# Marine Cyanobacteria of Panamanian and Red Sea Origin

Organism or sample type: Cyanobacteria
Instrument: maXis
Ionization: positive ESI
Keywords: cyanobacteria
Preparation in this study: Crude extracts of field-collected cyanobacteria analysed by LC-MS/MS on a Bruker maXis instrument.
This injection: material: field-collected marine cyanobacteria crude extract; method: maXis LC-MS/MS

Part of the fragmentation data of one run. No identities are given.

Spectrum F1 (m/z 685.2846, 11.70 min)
212.1267 17
583.2078 16
584.2239 14
593.1904 13
625.2192 64
626.2187 29
627.2156 20
643.2160 14
683.4466 14
685.2774 100

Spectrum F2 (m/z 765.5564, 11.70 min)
184.0724 58
265.1058 21
281.1056 23
283.1219 35
388.2474 22
591.3260 18
643.4195 19
763.4586 100
763.5430 29
763.6052 27

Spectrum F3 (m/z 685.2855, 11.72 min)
519.1929 11
565.1979 14
566.1959 9
583.2129 12
593.1997 11
625.2188 30
626.2263 10
627.2258 14
643.2236 8
685.2769 100

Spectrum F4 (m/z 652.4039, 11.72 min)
152.1062 100
153.1112 23
154.1222 84
155.1252 15
374.2081 18
409.2234 13
418.1981 32
490.3625 16
510.3791 16
652.4058 19

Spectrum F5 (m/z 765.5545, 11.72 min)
146.1181 8
184.0716 10
212.1273 9
265.1091 17
305.1080 8
761.5941 11
762.5016 8
763.4568 23
763.5138 12
765.5466 100

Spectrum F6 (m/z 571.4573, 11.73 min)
109.1022 10
137.1366 8
181.0858 7
235.0647 9
285.2430 8
309.1327 11
557.4224 10
568.4072 8
569.3182 8
571.4567 100

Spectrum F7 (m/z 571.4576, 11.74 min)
181.0484 16
193.0507 17
225.0767 17
253.0712 14
309.1337 15
397.2638 13
465.3575 17
569.3198 14
569.4073 27
571.4543 100

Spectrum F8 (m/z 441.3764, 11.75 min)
107.0847 9
121.0980 7
157.1287 9
175.1114 11
328.3193 10
423.4354 9
438.2366 8
439.2696 9
439.3318 8
441.3718 100

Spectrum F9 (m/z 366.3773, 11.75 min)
97.1062 9
111.1180 5
170.1529 13
212.2057 6
240.2341 9
293.1370 9
325.2787 6
347.1766 5
364.2424 6
366.3727 100

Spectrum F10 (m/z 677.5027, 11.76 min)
154.1218 4
221.0800 4
233.0795 6
237.0797 5
239.0923 8
279.0883 6
617.4003 3
674.4615 6
675.4586 9
677.4959 100

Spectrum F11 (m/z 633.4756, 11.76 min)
128.1057 3
142.0856 3
199.0928 3
463.3318 3
533.2502 7
576.3012 3
593.2773 8
594.2737 3
631.4497 6
633.4698 100

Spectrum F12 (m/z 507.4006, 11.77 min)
114.0558 12
169.0522 8
308.1999 24
322.2497 8
336.2722 8
392.3278 8
420.3272 9
505.2697 7
505.3515 17
507.3935 100

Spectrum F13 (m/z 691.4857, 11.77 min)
313.2778 13
379.2073 38
379.2478 14
498.3489 15
520.3350 14
632.4468 12
687.4776 12
688.4616 11
689.4933 20
691.4771 100

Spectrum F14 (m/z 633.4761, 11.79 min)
146.1201 3
241.1906 2
313.2753 2
409.1751 2
463.3091 2
533.2610 2
593.2790 3
617.4860 2
631.4394 5
633.4708 100

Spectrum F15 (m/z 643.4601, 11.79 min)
190.1620 9
197.1304 9
313.2690 17
331.1866 15
333.1971 10
640.4504 10
640.9380 11
641.3243 18
641.4401 36
643.4562 100

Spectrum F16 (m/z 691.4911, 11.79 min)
268.1568 10
296.2951 10
379.2094 11
380.2460 10
402.2498 9
499.3451 11
608.3279 12
632.4477 12
689.5046 15
691.4975 100

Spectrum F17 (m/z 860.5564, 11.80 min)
314.1744 9
332.1827 14
360.1817 14
378.1960 22
527.3131 8
798.5173 7
799.5164 10
800.5257 13
858.5316 32
860.5486 100

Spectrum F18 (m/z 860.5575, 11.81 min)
286.1787 10
314.1742 11
321.1342 10
332.1858 13
360.1841 16
378.1898 20
798.5233 10
800.5338 15
858.5344 45
860.5493 100

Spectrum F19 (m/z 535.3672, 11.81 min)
193.0858 11
265.1817 10
309.2083 16
325.1995 19
353.2259 34
354.2320 10
409.3340 9
533.3997 12
533.4618 13
535.3621 100

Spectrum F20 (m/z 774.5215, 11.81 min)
184.0736 15
277.1100 13
295.1192 26
334.1649 21
374.1624 11
381.3376 15
382.3359 10
602.3669 11
772.4993 30
774.5118 100

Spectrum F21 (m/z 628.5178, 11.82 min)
95.0448 41
165.0950 52
219.1760 43
313.2746 63
485.3448 43
486.3426 44
611.4755 59
625.4091 56
625.4525 100
626.4332 89

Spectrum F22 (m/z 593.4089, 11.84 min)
195.0654 4
211.0600 4
213.0752 10
421.2549 7
479.2603 5
481.2740 6
590.4482 22
591.3886 46
591.4482 12
593.4032 100

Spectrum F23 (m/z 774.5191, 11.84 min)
184.0719 11
260.1674 10
277.1047 16
295.1172 24
334.1668 25
351.1765 10
602.3659 15
714.4924 16
772.4954 44
774.5118 100

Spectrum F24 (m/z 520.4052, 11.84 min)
149.0949 9
163.1154 7
190.1232 11
191.1056 7
250.1442 41
271.1545 6
278.1430 8
517.3838 8
518.3704 6
520.3992 100

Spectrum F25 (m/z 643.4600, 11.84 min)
209.1505 8
291.1586 7
331.1856 17
364.2626 7
387.2099 8
388.2133 6
640.3658 7
640.4386 10
641.3477 8
643.4534 100

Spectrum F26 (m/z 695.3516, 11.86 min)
493.2604 37
535.3071 14
566.2886 16
579.2955 23
607.3271 15
608.3350 77
609.3375 33
691.4421 18
692.4543 19
695.3442 100

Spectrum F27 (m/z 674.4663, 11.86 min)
191.1479 9
294.1339 17
335.2206 31
391.2816 17
421.2548 26
422.2592 13
504.3099 11
671.4738 10
672.5370 24
674.4612 100

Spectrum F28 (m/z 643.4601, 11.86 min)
138.1332 12
313.2777 8
325.2861 8
333.2105 8
640.4512 13
640.9427 13
641.3388 10
641.4308 21
641.4681 17
643.4556 100

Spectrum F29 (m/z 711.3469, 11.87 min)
268.1552 8
463.2115 18
493.2623 19
519.2438 14
561.2848 11
565.2799 16
567.2956 8
608.3299 17
708.4245 15
711.3402 100

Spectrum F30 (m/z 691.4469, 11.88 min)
205.0855 13
233.0804 11
251.0924 39
252.0945 5
269.1028 6
519.2925 8
631.4188 10
688.4788 6
689.4843 6
691.4413 100

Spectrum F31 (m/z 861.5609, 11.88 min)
415.1761 100
471.2371 77
472.2416 25
527.3016 75
528.3037 31
637.3014 28
693.3643 45
694.3676 26
749.4271 63
750.4305 25

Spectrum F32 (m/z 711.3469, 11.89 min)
268.1512 18
269.1553 11
463.2127 13
493.2596 16
565.2801 13
578.2911 11
608.3370 10
708.4220 31
709.4243 21
711.3378 100

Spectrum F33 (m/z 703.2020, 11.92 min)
184.0741 17
623.1665 18
625.1656 25
653.1626 27
654.1611 20
683.1832 28
685.1846 18
701.1941 78
701.4789 15
703.1968 100

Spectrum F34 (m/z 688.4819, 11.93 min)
187.0757 19
205.0869 37
223.0959 30
233.0828 38
251.0925 100
269.1025 53
325.1656 19
631.4199 28
686.4606 28
688.4764 70

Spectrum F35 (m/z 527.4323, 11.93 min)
122.0999 2
153.1235 3
237.1525 3
265.2907 2
272.1631 3
299.2708 2
377.3014 2
525.2867 5
525.3863 3
527.4286 100

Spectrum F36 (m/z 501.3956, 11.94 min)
105.0691 4
119.0826 6
139.0754 5
229.1282 5
240.1326 6
277.1532 5
297.1711 6
439.3301 6
499.3852 6
501.3923 100

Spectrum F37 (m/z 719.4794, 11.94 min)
181.1071 10
279.1617 10
348.2911 8
520.3679 10
607.3503 32
608.3503 9
715.5109 8
716.5104 19
717.5297 15
719.4722 100

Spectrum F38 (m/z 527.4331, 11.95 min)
137.0974 3
237.2168 3
272.1566 4
329.2147 4
377.2986 4
524.6154 3
525.2397 3
525.2943 3
525.4000 5
527.4293 100

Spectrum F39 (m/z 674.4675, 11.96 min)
166.0958 17
250.1413 17
271.1044 15
293.1727 17
294.1284 20
421.2586 18
503.2921 16
671.4847 58
672.4946 24
674.4587 100

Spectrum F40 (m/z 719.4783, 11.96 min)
94.0991 8
453.2372 8
533.2801 14
607.3414 22
677.4636 7
715.5168 8
717.2556 7
717.5015 9
717.7539 8
719.4713 100

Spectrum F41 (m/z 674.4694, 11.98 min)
237.1088 18
248.1277 16
250.1416 20
293.1723 15
361.2309 17
421.2601 25
610.4670 14
671.4854 25
672.4912 17
674.4651 100

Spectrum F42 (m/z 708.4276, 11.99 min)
235.0974 15
268.1547 53
269.1536 19
546.3689 15
547.3812 16
705.3707 22
705.5046 33
706.4877 23
706.5254 39
708.4211 100

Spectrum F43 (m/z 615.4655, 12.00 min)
140.1061 12
179.0721 9
263.1620 30
264.1677 8
315.1897 10
361.2334 54
362.2415 12
613.1571 9
613.4227 11
615.4590 100

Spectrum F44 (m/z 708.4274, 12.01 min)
268.1547 32
290.1378 11
393.2639 12
453.1742 10
546.3751 13
625.4512 11
705.3562 10
705.5018 21
706.5126 19
708.4219 100

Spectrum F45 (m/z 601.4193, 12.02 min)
161.0597 20
179.0710 37
207.0652 47
225.0763 100
299.1492 18
411.2742 31
433.2568 27
493.2782 38
545.3824 37
601.4140 17

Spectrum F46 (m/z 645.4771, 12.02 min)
262.2551 5
313.2759 7
314.2772 4
333.2039 14
334.2076 3
389.2307 5
630.6155 6
631.6206 3
643.4576 8
645.4708 100

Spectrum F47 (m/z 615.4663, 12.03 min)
149.0945 4
178.0500 3
263.1635 8
313.2751 3
361.2342 18
362.2371 7
363.2584 4
613.3425 5
613.4518 3
615.4614 100

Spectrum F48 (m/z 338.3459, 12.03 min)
198.9877 7
257.2661 5
265.1447 7
275.2028 17
303.3001 9
336.2509 8
338.3430 100

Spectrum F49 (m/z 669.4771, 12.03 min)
205.0840 16
216.1380 16
251.0915 25
282.2830 20
308.1497 44
313.2740 16
325.1641 26
613.1580 17
667.4559 18
669.4704 100

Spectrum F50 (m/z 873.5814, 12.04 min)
326.1736 39
344.1874 34
345.1836 29
354.1693 29
372.1847 51
390.1888 100
761.4434 27
812.5182 40
813.5543 50
814.5768 27

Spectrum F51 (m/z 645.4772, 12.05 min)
262.2550 5
280.2627 3
313.2775 7
333.2036 13
334.2006 5
389.2297 5
630.6191 4
631.6138 4
643.4661 4
645.4705 100

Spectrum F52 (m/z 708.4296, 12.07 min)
218.1173 6
250.1447 7
268.1554 70
269.1589 10
290.1368 13
452.1824 30
454.1776 10
546.3780 29
547.3809 11
708.4224 100

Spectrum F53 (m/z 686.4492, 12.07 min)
184.1326 42
251.0928 37
262.1455 29
268.1541 100
286.1651 37
430.1991 81
516.3304 26
524.3941 29
628.4523 31
686.4442 98

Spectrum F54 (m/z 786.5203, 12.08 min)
272.1634 10
318.1708 17
328.1571 10
346.1653 35
554.3387 10
614.3659 15
726.4910 23
727.5149 23
728.5074 10
786.5144 100

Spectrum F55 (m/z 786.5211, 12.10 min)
254.1550 9
282.1491 9
300.1610 21
318.1706 19
328.1536 11
346.1656 40
347.1662 9
726.4915 26
727.5104 16
786.5113 100

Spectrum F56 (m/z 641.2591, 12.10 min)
313.2771 13
494.1861 11
495.1955 11
545.2520 11
581.2297 42
582.2313 28
583.2339 12
605.2767 10
639.4547 11
641.2520 100

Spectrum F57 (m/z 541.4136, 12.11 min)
257.1328 3
286.2436 3
287.2014 3
313.2722 3
396.4521 3
424.3485 3
526.4591 4
539.3121 4
539.3544 3
541.4070 100

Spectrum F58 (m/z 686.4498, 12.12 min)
184.1326 46
268.1543 100
286.1650 55
308.1479 29
430.2015 78
448.2099 27
524.3917 26
628.4513 29
683.4969 26
686.4443 94

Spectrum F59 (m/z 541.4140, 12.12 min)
100.0750 2
275.1103 2
439.4960 2
467.1991 2
497.2766 1
525.3232 2
538.4497 2
539.3253 2
539.3724 2
541.4081 100

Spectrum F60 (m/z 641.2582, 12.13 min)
111.0818 14
263.1614 11
361.2326 40
363.2368 13
419.1217 12
539.1954 10
581.2247 24
582.2172 14
639.4698 15
641.2521 100

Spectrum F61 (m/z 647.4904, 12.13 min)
262.2516 13
263.2564 13
280.2590 9
314.2764 7
329.2215 7
584.2326 7
630.6168 23
631.6274 9
645.4713 27
647.4848 100

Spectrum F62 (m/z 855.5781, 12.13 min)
146.1199 20
175.1227 13
184.0754 12
341.2188 14
342.2183 12
388.2032 11
415.2229 12
421.2562 14
433.2239 11
855.5677 100

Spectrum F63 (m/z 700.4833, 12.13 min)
246.1465 8
274.1430 7
284.1291 7
302.1434 8
320.1479 19
528.3298 12
529.3277 6
640.4487 13
697.4971 6
700.4752 100

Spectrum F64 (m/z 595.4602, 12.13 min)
107.0505 11
179.0704 12
190.1221 13
218.1192 12
264.1225 17
282.1339 12
338.1907 12
455.3416 13
593.4188 20
595.4518 100

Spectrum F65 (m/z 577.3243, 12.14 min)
435.2527 6
447.2189 6
461.2328 4
462.2358 4
507.2739 15
508.2785 6
535.2708 100
536.2736 31
537.2748 6
577.3176 83

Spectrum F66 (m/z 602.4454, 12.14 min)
179.0686 5
207.0648 13
225.0774 11
311.2561 7
378.1901 6
433.2559 5
490.3138 17
491.3192 5
600.4253 10
602.4380 100

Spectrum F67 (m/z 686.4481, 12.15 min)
107.0850 26
153.0910 18
184.1333 39
268.1546 80
286.1638 29
430.1991 61
431.2006 15
524.3937 17
683.4940 27
686.4421 100

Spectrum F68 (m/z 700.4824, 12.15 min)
256.1344 7
274.1444 13
302.1382 7
320.1494 15
416.2020 9
528.3282 10
529.3318 7
588.3486 6
640.4543 14
700.4757 100

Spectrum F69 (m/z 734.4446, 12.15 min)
250.1440 9
268.1547 52
279.0880 9
452.1805 24
561.3373 16
572.3854 22
621.3502 9
731.5107 11
731.5322 11
734.4374 100

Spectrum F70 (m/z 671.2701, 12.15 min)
593.2294 42
594.2368 24
595.2294 26
596.2327 16
621.2287 17
623.2285 14
653.2533 54
654.2498 15
669.4717 56
671.2641 100

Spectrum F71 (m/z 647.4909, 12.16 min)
262.2511 14
263.2492 8
373.2196 9
396.1890 13
630.6238 14
631.6223 16
632.6296 16
644.4689 24
645.4644 29
647.4846 100

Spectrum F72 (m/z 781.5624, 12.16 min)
184.0734 41
272.1622 25
282.1467 36
300.1600 31
328.1536 36
346.1644 100
364.1734 44
420.2383 31
666.4717 33
726.4899 83

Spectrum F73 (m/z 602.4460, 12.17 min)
179.0696 11
207.0647 14
219.1755 12
225.0747 47
378.1905 11
433.2578 9
490.3143 30
491.3152 13
600.4255 12
602.4382 100

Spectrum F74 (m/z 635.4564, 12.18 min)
163.1101 16
303.2305 51
304.2351 16
549.2502 30
564.2997 19
591.2958 20
615.4923 20
632.4551 23
633.4349 100
633.4481 61

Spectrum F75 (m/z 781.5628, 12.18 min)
184.0739 38
300.1571 87
318.1732 53
328.1502 39
346.1654 100
592.3890 27
614.3668 30
666.4683 28
726.4868 43
779.5033 32

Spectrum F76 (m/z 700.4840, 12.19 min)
246.1492 6
256.1326 6
274.1437 9
320.1503 19
528.3295 10
529.3329 6
588.3509 6
640.4535 16
641.4584 7
700.4767 100

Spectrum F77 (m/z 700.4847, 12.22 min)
274.1447 9
320.1499 13
528.3295 13
588.3514 7
640.4529 13
641.4551 8
696.3451 8
697.3511 16
698.3563 5
700.4764 100

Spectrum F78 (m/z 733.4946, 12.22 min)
184.0735 9
268.1537 18
290.1345 13
449.2170 12
452.1821 12
561.3369 27
673.4695 18
731.3836 15
731.5334 8
733.4853 100

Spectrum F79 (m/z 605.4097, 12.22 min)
225.0785 12
378.1923 9
433.2514 12
490.3265 10
531.3909 10
545.3818 10
587.4583 10
602.4455 47
603.4576 100
605.4052 64

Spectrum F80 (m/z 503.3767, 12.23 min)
125.0598 8
130.0505 8
237.1469 73
238.1478 12
255.1520 8
278.8629 8
282.1864 8
432.3228 10
501.3469 25
503.3724 100

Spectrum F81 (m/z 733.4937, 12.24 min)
146.1174 8
268.1536 9
449.2167 17
561.3367 17
562.3475 13
621.3589 7
622.3671 9
673.4653 20
730.5187 8
733.4848 100

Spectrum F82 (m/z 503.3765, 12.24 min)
100.0749 6
113.0586 8
169.1269 8
179.1056 5
191.1004 8
237.1448 76
238.1478 18
460.3581 8
501.3773 13
503.3690 100

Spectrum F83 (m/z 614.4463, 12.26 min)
316.1149 3
372.1766 4
390.1898 15
391.1918 5
392.1916 2
502.3142 42
503.3166 15
504.3192 2
558.3736 3
614.4388 100

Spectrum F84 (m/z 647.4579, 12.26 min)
262.2525 5
405.1869 3
423.1994 6
535.3229 14
536.3293 4
630.6146 4
631.6177 3
633.6381 2
645.4822 3
647.4513 100

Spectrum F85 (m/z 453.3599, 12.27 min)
125.0595 8
139.0787 9
187.1344 6
266.2561 9
407.3542 7
435.2151 6
451.1743 7
451.2217 13
453.3543 100

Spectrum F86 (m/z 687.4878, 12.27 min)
377.2291 28
378.2278 12
379.2419 12
435.2781 11
461.3706 9
519.3641 16
684.6759 9
685.3576 11
685.5091 16
687.4782 100

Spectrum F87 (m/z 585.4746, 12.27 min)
135.1386 5
140.1032 5
145.1028 10
181.1038 5
331.2221 4
582.4283 8
583.2872 4
583.4389 19
583.9421 5
585.4703 100

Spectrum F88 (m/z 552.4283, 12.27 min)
145.0999 6
289.1794 5
293.1713 9
313.2722 5
515.4415 6
549.3801 8
549.4134 6
550.4158 5
550.6230 41
552.4224 100

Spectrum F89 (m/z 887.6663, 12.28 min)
122.0992 16
146.1173 10
313.1090 10
775.5303 17
826.5890 13
884.6041 13
885.5103 11
885.5752 23
885.6432 29
887.6564 100

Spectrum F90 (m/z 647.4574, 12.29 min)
262.2523 3
335.2175 2
423.2007 11
424.2032 3
535.3262 26
536.3270 4
630.6176 4
632.6293 2
645.4854 4
647.4496 100

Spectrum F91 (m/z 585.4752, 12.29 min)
150.1426 4
313.2711 6
326.2745 4
543.4013 4
563.8514 5
582.3827 6
582.4367 8
583.2934 8
583.4444 7
585.4680 100

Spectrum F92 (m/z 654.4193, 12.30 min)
110.0600 13
152.1068 100
153.1078 13
154.1219 11
170.1169 10
374.0615 12
416.1834 14
417.1833 9
418.2000 15
651.4618 13

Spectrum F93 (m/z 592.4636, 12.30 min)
121.0641 20
147.1173 21
202.1230 32
204.1380 46
276.1228 100
277.1261 18
294.1329 39
295.1350 14
350.1959 48
351.2013 19

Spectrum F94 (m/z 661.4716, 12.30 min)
335.0876 5
336.0873 6
349.1988 14
381.1291 14
406.2345 6
440.2268 6
646.6446 6
658.4764 6
659.4775 14
661.4646 100

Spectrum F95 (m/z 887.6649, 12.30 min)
147.1143 6
225.1039 6
378.1317 11
614.4326 6
775.5314 9
831.5223 6
883.4504 6
884.5791 8
885.6320 16
887.6547 100

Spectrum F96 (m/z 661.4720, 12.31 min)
154.1230 15
155.1285 7
307.1527 7
317.0772 5
335.0923 7
349.1981 25
420.2018 8
658.3654 5
659.4733 12
661.4641 100

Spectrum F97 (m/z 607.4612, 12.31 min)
174.1295 14
175.1131 11
204.1376 15
276.1228 29
294.1356 13
350.1946 27
604.4707 14
605.4251 17
605.4639 16
607.4555 100

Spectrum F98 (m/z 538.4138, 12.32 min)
108.0797 7
177.0957 6
197.0770 6
262.2572 6
413.7632 6
535.3923 7
536.3544 8
536.4114 14
536.4580 6
538.4098 100

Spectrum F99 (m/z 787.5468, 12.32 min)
146.1165 13
300.1613 13
305.1502 17
328.1539 11
346.1639 22
347.1679 16
727.5255 16
728.5340 13
785.5173 23
787.5392 100

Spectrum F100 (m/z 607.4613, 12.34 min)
174.1280 51
202.1235 50
204.1370 67
276.1247 57
294.1362 69
350.1959 100
491.2066 88
604.4694 51
605.4189 53
605.4699 47

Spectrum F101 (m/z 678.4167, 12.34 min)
152.1069 39
154.1201 17
176.1042 10
279.1323 19
391.2590 31
483.3425 10
521.3972 21
675.4782 13
676.4719 16
678.4111 100

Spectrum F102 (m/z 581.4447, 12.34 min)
121.1024 7
278.2797 6
309.1736 4
311.2648 6
561.4444 5
578.3498 4
578.4489 4
579.3984 8
579.4441 9
581.4379 100

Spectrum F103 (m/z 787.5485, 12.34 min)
300.1605 17
328.1515 14
346.1640 23
548.3908 13
593.4094 13
705.5463 13
727.5161 27
784.5880 13
785.4502 12
787.5406 100

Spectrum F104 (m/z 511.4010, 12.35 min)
161.0316 4
191.1457 7
412.8297 4
489.1690 5
508.4055 14
509.2535 10
509.3642 10
509.4075 8
509.5430 4
511.3968 100

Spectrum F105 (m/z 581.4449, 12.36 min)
109.1022 3
153.0912 3
223.1303 3
269.1733 2
299.1602 3
469.3798 4
535.3974 4
536.3989 4
579.3900 3
581.4389 100

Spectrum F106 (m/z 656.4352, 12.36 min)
154.1235 100
155.1264 23
274.1668 9
418.1997 37
420.1979 12
512.3975 20
577.4448 13
653.4886 19
654.4887 12
656.4366 17

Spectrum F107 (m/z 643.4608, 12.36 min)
181.0526 16
271.0795 14
383.2101 13
423.1984 15
535.3236 30
640.6179 11
641.3340 15
641.4535 14
641.4882 14
643.4567 100

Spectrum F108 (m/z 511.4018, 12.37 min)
77.0803 6
93.0677 7
136.0767 6
397.2341 7
469.3293 7
508.3966 30
509.2573 29
509.3615 29
509.4069 21
511.3970 100

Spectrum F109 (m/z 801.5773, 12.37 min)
243.1029 11
311.1078 14
341.3036 11
351.1104 16
389.1600 11
690.4151 13
797.6540 11
798.6105 11
799.5471 33
801.5656 100

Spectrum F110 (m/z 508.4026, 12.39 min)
125.0953 6
168.0698 6
269.1406 8
397.2344 8
403.3841 8
409.3375 8
469.3235 10
505.4126 7
506.3891 9
508.3969 100

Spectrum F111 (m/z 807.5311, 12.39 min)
184.0759 37
231.1086 13
247.1042 14
293.1016 22
311.1109 18
312.1097 21
444.3447 18
745.4872 20
805.5042 78
807.5220 100

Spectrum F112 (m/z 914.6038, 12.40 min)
146.1187 21
333.1012 27
351.1082 33
794.5528 30
854.5858 38
857.6071 46
911.5881 30
911.6538 27
912.6738 22
914.5953 100

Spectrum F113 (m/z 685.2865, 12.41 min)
154.1204 8
537.2073 7
549.2044 7
565.1973 12
593.1940 8
603.4578 9
607.2463 18
625.2239 7
667.2693 12
685.2775 100

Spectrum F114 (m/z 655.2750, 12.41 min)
559.2708 9
560.2701 7
577.4415 14
595.2475 38
596.2507 18
597.2451 17
619.2920 9
652.4617 7
653.4988 52
655.2681 100

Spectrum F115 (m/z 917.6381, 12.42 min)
323.1079 11
351.1058 18
854.5717 12
855.5807 17
857.6115 9
858.6101 8
914.5867 53
914.6519 21
915.5990 45
917.6292 100

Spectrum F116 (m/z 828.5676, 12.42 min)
146.1143 11
547.3093 8
656.4206 9
716.4297 14
768.5310 15
769.5402 10
825.5107 8
825.6522 9
826.5422 9
828.5588 100

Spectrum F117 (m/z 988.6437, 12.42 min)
375.1453 10
386.1967 11
432.2021 14
928.6074 12
929.6121 12
985.6400 21
985.7261 16
986.6171 37
986.7425 11
988.6318 100

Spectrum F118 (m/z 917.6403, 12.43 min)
146.1175 8
351.1042 8
352.1129 6
857.6036 14
858.6136 9
913.6530 7
914.5919 31
914.6574 13
915.6096 14
917.6289 100
